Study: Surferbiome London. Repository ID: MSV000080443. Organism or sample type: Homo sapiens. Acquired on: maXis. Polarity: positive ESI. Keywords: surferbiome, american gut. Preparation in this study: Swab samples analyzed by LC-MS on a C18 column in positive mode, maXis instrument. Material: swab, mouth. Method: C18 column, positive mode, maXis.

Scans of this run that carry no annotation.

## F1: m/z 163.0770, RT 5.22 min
Strong (above 20% of base peak) | 163.0761 105.0353
Weak (below 20%) | 161.0765 132.0944 129.0913 106.0386 105.8534 100.9939 96.9773 84.9635

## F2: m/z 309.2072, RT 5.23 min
Strong (above 20% of base peak) | 309.2082 292.1980 291.2372 291.1977 290.2116 289.1552 273.2349 273.1809 272.2026 263.2054 251.1994 245.1881 236.0972 209.1613 207.1391 179.1031 165.0908 158.0708 141.1288 137.1009 127.1097 97.1027

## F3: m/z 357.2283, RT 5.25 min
Strong (above 20% of base peak) | 357.2250 343.2055 339.1769 295.0730 280.2315 261.1247 190.1134 189.1134 179.1098 177.1294 171.1018 169.1393 163.0770 157.1048 152.1538 143.1073 139.1073 125.1006 118.0886 113.0986 109.1000 105.0359

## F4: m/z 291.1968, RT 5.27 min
Strong (above 20% of base peak) | 291.1988 273.2205 271.1348 267.0880 233.2063 229.1413 211.1970 208.1459 207.1362 193.1242 191.1156 189.1367 174.1286 163.1114 157.0989 133.0054 128.0726 127.1138 124.1262 109.0660 106.0856 101.0260

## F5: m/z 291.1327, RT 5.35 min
Strong (above 20% of base peak) | 273.1283 261.1401 258.0913 251.0607 245.1358 189.0807 183.0593 177.0909 173.0535 169.0592 165.0914 165.0403 163.0775 162.1094 151.1192 146.0437 133.0776 120.0600 111.0600 110.0839 99.0587 95.0638

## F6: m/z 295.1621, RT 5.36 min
Strong (above 20% of base peak) | 295.1614 279.1711 277.1570 259.1508 151.0811 95.0674
Weak (below 20%) | 231.1281 193.1168 193.0801 189.0717 179.1049 161.0970 149.0991 139.0828 135.0904 127.0844 125.0694 123.0894 109.0782 99.0604 97.0463 93.0496

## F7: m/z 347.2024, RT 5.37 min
Strong (above 20% of base peak) | 329.1973 329.1658 311.1894 293.1445 271.0184 255.1754 252.0946 237.1702 219.1649 209.1443 203.1147 177.1669 171.0594 155.0746 149.0591 147.0422 139.0832 137.0703 123.0941 121.0791 115.0860 105.0115

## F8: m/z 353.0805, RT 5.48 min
Strong (above 20% of base peak) | 353.0811
Weak (below 20%) | 351.2352 351.2159 336.2533 336.2156 335.9763 315.7512 315.2498 308.2200 293.2125 291.2212 290.0555 285.1942 279.2368 275.1825 235.1746 210.9516 197.1534 195.1489 195.0490 175.1473 169.1192

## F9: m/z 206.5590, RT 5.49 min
Strong (above 20% of base peak) | 197.0172 195.0523 179.0028 160.9906 105.0346
Weak (below 20%) | 204.0595 200.9845 196.1193 196.0497 191.1762 187.1165 186.0412 179.1410 164.9624 162.9922 161.0162 150.1260 149.1315 136.0743 107.0472 94.0692 76.1046

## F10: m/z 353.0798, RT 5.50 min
Strong (above 20% of base peak) | 353.0781 107.0903
Weak (below 20%) | 350.8275 333.2415 301.2158 297.8253 279.2306 235.1305 218.1605 196.9049 189.1189 179.1089 168.1123 167.0907 164.1284 129.0936 127.0734 125.0002 123.1249 121.1127 109.1019 95.0840

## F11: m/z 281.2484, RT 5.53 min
Strong (above 20% of base peak) | 281.2499 263.2401 261.2015 245.2276 219.1393 213.1299 177.1165 174.0951 167.1831 165.1317 149.1361 141.1335 141.0887 136.9194 133.1061 127.1182 123.0852 121.1026 111.1188 97.1011 83.0866 81.0697

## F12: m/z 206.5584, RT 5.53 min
Strong (above 20% of base peak) | 205.0116 204.0581 196.1134 195.1098 195.0515 179.0032 150.1306 149.0948 105.0342
Weak (below 20%) | 197.0162 194.9682 193.0550 190.1219 189.1283 188.9670 179.1753 173.1234 160.9960 133.1015 123.0854 105.9087 95.0549
